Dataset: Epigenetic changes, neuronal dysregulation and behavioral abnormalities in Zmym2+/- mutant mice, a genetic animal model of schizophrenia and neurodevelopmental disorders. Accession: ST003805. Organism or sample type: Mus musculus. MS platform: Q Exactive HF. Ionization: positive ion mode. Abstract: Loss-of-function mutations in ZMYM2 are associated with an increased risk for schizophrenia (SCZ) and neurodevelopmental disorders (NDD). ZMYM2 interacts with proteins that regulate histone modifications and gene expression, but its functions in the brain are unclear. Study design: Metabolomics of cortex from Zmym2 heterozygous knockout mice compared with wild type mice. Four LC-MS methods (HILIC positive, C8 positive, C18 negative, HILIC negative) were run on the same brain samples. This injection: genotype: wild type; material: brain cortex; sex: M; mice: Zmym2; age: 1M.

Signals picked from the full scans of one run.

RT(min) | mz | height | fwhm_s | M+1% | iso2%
7.89 | 124.087 | 1.6e6 | 2 | - | -
7.89 | 102.128 | 1.5e6 | 4 | - | -
7.89 | 150.113 | 5.7e5 | 2 | - | -
7.90 | 100.076 | 2.0e6 | 5 | - | -
7.90 | 86.060 | 1.7e6 | 2 | - | -
7.90 | 150.113 | 7.0e5 | 3 | - | -
7.90 | 520.340 | 2.6e5 | 5 | 30 | -
7.91 | 188.069 | 4.6e5 | 4 | - | -
7.91 | 255.098 | 3.3e5 | 7 | 17 | -
7.91 | 165.967 | 1.0e6 | 1 | - | -
7.92 | 118.087 | 2.2e6 | 3 | 6 | -
7.92 | 124.087 | 1.6e6 | 4 | - | -
7.92 | 277.103 | 1.0e6 | 5 | 12 | -
7.92 | 315.059 | 3.3e5 | 4 | - | -
7.92 | 86.060 | 2.0e6 | 2 | - | -
7.93 | 618.257 | 1.7e6 | 5 | 27 | -
7.93 | 130.050 | 1.5e6 | 3 | - | -
7.93 | 87.044 | 1.5e6 | 4 | - | -
7.93 | 114.067 | 1.1e6 | 4 | - | -
7.94 | 102.128 | 1.5e6 | 2 | - | -
7.94 | 518.323 | 5.2e5 | 5 | 28 | 7
7.94 | 165.967 | 2.6e6 | 2 | 3 | -
7.94 | 246.170 | 8.7e5 | 2 | - | -
7.94 | 134.045 | 7.3e5 | 1 | - | -
7.94 | 103.087 | 4.7e5 | 4 | - | -
7.95 | 86.060 | 2.1e6 | 2 | - | -
7.95 | 661.300 | 3.5e5 | 3 | 31 | 14
7.95 | 130.050 | 1.3e6 | 2 | - | -
7.95 | 734.570 | 5.1e5 | 26 | - | -
7.95 | 167.965 | 4.0e5 | 4 | - | -
7.95 | 149.993 | 3.6e5 | 3 | - | -
7.96 | 91.058 | 4.7e5 | 4 | 15 | -
7.97 | 384.003 | 1.0e6 | 5 | 11 | 15
7.97 | 84.044 | 6.0e5 | 2 | - | -
7.98 | 88.039 | 6.8e5 | 2 | - | -
7.98 | 123.056 | 3.5e5 | 7 | - | -
7.98 | 87.044 | 2.9e6 | 1 | - | -
7.98 | 130.050 | 1.2e6 | 3 | - | -
7.98 | 760.585 | 9.9e5 | 27 | - | -
7.98 | 421.959 | 4.5e5 | 5 | - | -
7.98 | 147.121 | 3.2e6 | 4 | 4 | -
7.98 | 330.073 | 7.6e5 | 5 | 14 | 6
7.98 | 532.281 | 5.6e5 | 5 | 30 | -
7.98 | 494.325 | 4.5e5 | 5 | 33 | -
7.98 | 368.029 | 3.2e5 | 5 | - | -
7.98 | 179.049 | 2.9e5 | 5 | - | -
7.99 | 102.128 | 1.4e6 | 2 | - | -
7.99 | 196.170 | 9.2e5 | 7 | - | -
7.99 | 116.035 | 6.5e5 | 1 | - | -
7.99 | 84.045 | 4.8e5 | 2 | - | -
8.00 | 84.911 | 1.4e6 | 2 | - | -
8.01 | 102.128 | 1.3e6 | 2 | - | -
8.01 | 116.035 | 1.1e6 | 2 | - | -
8.01 | 132.066 | 7.3e5 | 1 | - | -
8.01 | 86.909 | 6.9e5 | 2 | - | -
8.01 | 761.588 | 4.9e5 | 25 | - | -
8.02 | 209.957 | 9.2e5 | 9 | - | -
8.02 | 410.411 | 3.4e5 | 5 | - | -
8.02 | 86.909 | 6.0e5 | 2 | - | -
8.02 | 118.065 | 2.8e5 | 2 | 11 | -
8.03 | 124.087 | 1.7e6 | 2 | - | -
8.03 | 135.048 | 5.7e5 | 3 | - | -
8.03 | 133.061 | 1.4e6 | 2 | - | -
8.03 | 118.061 | 5.0e5 | 4 | - | -
8.04 | 102.128 | 1.3e6 | 2 | - | -
8.04 | 130.050 | 1.0e6 | 2 | - | -
8.04 | 193.983 | 3.5e5 | 10 | - | -
8.04 | 120.102 | 1.5e6 | 1 | - | -
8.04 | 348.070 | 1.4e6 | 8 | 11 | 2
8.04 | 132.066 | 1.3e6 | 2 | 6 | 7
8.04 | 116.035 | 1.2e6 | 3 | - | -
8.05 | 88.039 | 1.6e6 | 10 | 4 | -
8.05 | 247.167 | 1.0e6 | 12 | - | -
8.05 | 152.022 | 5.0e5 | 6 | - | -
8.05 | 208.973 | 3.8e5 | 2 | - | -
8.05 | 90.091 | 2.4e6 | 2 | - | -
8.06 | 102.128 | 1.2e6 | 3 | - | -
8.06 | 288.290 | 7.0e5 | 39 | - | -
8.06 | 194.033 | 4.6e5 | 2 | - | -
8.06 | 90.055 | 2.1e6 | 2 | - | -
8.06 | 100.076 | 1.9e6 | 1 | - | -
8.06 | 76.039 | 1.5e6 | 2 | - | -
8.06 | 90.091 | 3.4e6 | 1 | - | -
8.06 | 124.087 | 1.8e6 | 3 | - | -
8.07 | 133.061 | 2.2e6 | 2 | - | -
8.07 | 198.186 | 1.6e6 | 2 | - | -
8.08 | 84.911 | 9.1e5 | 2 | - | -
8.08 | 151.951 | 2.7e5 | 4 | - | -
8.08 | 90.091 | 3.5e6 | 3 | 5 | -
8.08 | 76.039 | 2.1e6 | 3 | 3 | -
8.08 | 133.061 | 2.0e6 | 1 | - | -
8.08 | 171.017 | 7.2e5 | 4 | 5 | 7
8.08 | 194.033 | 6.2e5 | 3 | 7 | 7
8.08 | 208.973 | 5.5e5 | 3 | - | -
8.09 | 114.067 | 1.2e6 | 2 | - | -
8.09 | 102.091 | 8.1e5 | 2 | 6 | -
8.09 | 152.022 | 7.4e5 | 6 | - | -
8.09 | 384.395 | 4.8e5 | 4 | - | -
8.09 | 198.186 | 1.6e6 | 1 | - | -
8.09 | 196.170 | 9.5e5 | 2 | - | -
8.09 | 135.048 | 5.1e5 | 3 | - | -
8.10 | 87.044 | 9.1e5 | 2 | - | -
8.10 | 84.911 | 6.7e5 | 5 | - | -
8.10 | 146.118 | 1.2e6 | 3 | - | -
8.11 | 196.170 | 8.6e5 | 3 | - | -
8.11 | 147.077 | 5.7e5 | 1 | - | -
8.12 | 130.050 | 1.9e6 | 1 | - | -
8.12 | 222.988 | 3.4e5 | 1 | - | -
8.12 | 147.077 | 3.0e6 | 1 | 17 | -
8.13 | 124.087 | 1.7e6 | 2 | - | -
8.13 | 110.027 | 5.5e5 | 1 | - | -
8.13 | 76.076 | 6.6e5 | 3 | - | -
8.13 | 100.076 | 1.9e6 | 4 | - | -
8.13 | 84.044 | 1.2e6 | 2 | - | -
8.13 | 135.048 | 3.7e5 | 1 | - | -
8.14 | 102.128 | 1.0e6 | 10 | - | -
8.14 | 207.014 | 5.5e5 | 1 | - | -
8.14 | 168.006 | 6.2e5 | 1 | - | -
8.15 | 120.102 | 1.8e6 | 1 | - | -
8.15 | 90.055 | 1.6e6 | 6 | - | -
8.16 | 185.036 | 1.0e6 | 6 | - | -
8.16 | 90.055 | 2.0e6 | 2 | - | -
8.16 | 124.087 | 1.7e6 | 4 | - | -
8.16 | 110.027 | 1.3e6 | 4 | - | -
8.16 | 120.102 | 1.1e6 | 2 | - | -
8.16 | 86.060 | 1.2e6 | 9 | - | -
8.16 | 118.065 | 2.9e5 | 25 | - | -
8.17 | 101.071 | 2.0e6 | 2 | - | -
8.17 | 230.981 | 3.5e5 | 5 | - | -
8.18 | 168.006 | 2.1e6 | 2 | 7 | -
8.18 | 148.074 | 1.4e6 | 2 | - | -
8.18 | 207.014 | 1.4e6 | 4 | - | -
8.18 | 152.032 | 7.3e5 | 5 | - | -
8.19 | 101.071 | 2.6e6 | 4 | 6 | -
8.19 | 186.030 | 9.7e5 | 6 | - | -
8.19 | 151.048 | 7.7e5 | 5 | - | -
8.19 | 171.077 | 3.7e5 | 4 | - | -
8.19 | 170.062 | 5.5e5 | 5 | - | -
8.19 | 407.013 | 3.0e5 | 7 | - | -
8.20 | 148.074 | 1.5e6 | 3 | 7 | -
8.20 | 114.067 | 1.4e6 | 4 | - | -
8.20 | 156.077 | 5.0e5 | 5 | - | -
8.20 | 87.044 | 1.2e6 | 6 | - | -
8.21 | 185.037 | 9.4e5 | 6 | - | -
8.21 | 188.034 | 5.3e5 | 6 | - | -
8.21 | 191.040 | 3.0e5 | 7 | - | -
8.21 | 187.037 | 7.1e5 | 6 | - | -
8.21 | 224.986 | 5.9e5 | 8 | - | -
8.21 | 231.124 | 3.0e5 | 32 | - | -
8.22 | 76.076 | 1.1e6 | 7 | - | -
8.22 | 87.044 | 1.0e6 | 2 | - | -
8.22 | 232.154 | 6.0e5 | 4 | 15 | -
8.22 | 168.006 | 1.5e6 | 2 | - | -
8.23 | 100.076 | 2.1e6 | 5 | - | -
8.23 | 199.048 | 1.1e6 | 4 | - | -
8.23 | 161.092 | 7.7e5 | 4 | 11 | -
8.25 | 144.982 | 2.8e5 | 17 | - | -
8.25 | 145.170 | 2.7e5 | 39 | - | -
8.25 | 100.076 | 2.0e6 | 1 | - | -
8.25 | 124.087 | 1.8e6 | 2 | - | -
8.25 | 207.015 | 9.4e5 | 3 | - | -
8.25 | 199.189 | 2.8e5 | 41 | - | -
8.27 | 104.071 | 3.2e6 | 3 | - | -
8.27 | 186.036 | 2.3e6 | 2 | - | -
8.27 | 100.076 | 2.0e6 | 2 | - | -
8.27 | 114.067 | 2.1e6 | 4 | - | -
8.27 | 124.087 | 1.8e6 | 1 | - | -
8.29 | 70.065 | 1.4e6 | 4 | 7 | -
8.29 | 87.044 | 8.6e5 | 5 | - | -
8.29 | 229.059 | 7.2e5 | 4 | 9 | 7
8.30 | 76.076 | 2.2e6 | 3 | 3 | -
8.30 | 117.074 | 3.1e6 | 2 | - | -
8.30 | 100.076 | 2.1e6 | 1 | - | -
8.30 | 191.103 | 3.1e5 | 4 | 10 | -
8.31 | 74.097 | 3.5e6 | 2 | - | -
8.31 | 84.045 | 8.9e5 | 1 | - | -
8.31 | 104.071 | 2.8e6 | 4 | - | -
8.31 | 148.080 | 8.0e5 | 3 | - | -
8.31 | 187.031 | 1.1e6 | 2 | - | -
8.32 | 123.056 | 3.5e5 | 21 | - | -
8.32 | 203.139 | 7.8e5 | 2 | 12 | -
8.33 | 74.097 | 3.5e6 | 8 | - | -
8.33 | 100.076 | 2.2e6 | 4 | - | -
8.33 | 198.186 | 1.8e6 | 13 | - | -
8.33 | 114.067 | 1.7e6 | 2 | - | -
8.33 | 132.102 | 7.6e5 | 2 | - | -
8.33 | 255.086 | 5.3e5 | 4 | 11 | -
8.33 | 88.039 | 4.3e5 | 6 | - | -
8.34 | 203.139 | 8.5e5 | 3 | 11 | -
8.34 | 102.128 | 7.7e5 | 3 | - | -
8.34 | 130.050 | 3.0e6 | 2 | - | -
8.35 | 132.102 | 8.8e5 | 3 | 8 | -
8.35 | 316.321 | 2.7e5 | 36 | - | -
8.36 | 134.045 | 2.8e6 | 1 | - | -
8.36 | 125.091 | 8.4e5 | 2 | - | -
8.36 | 84.045 | 6.6e5 | 5 | - | -
8.37 | 114.067 | 1.5e6 | 3 | - | -
8.37 | 196.170 | 1.0e6 | 14 | - | -
8.38 | 130.050 | 2.7e6 | 2 | - | -
8.38 | 134.045 | 2.6e6 | 2 | - | -
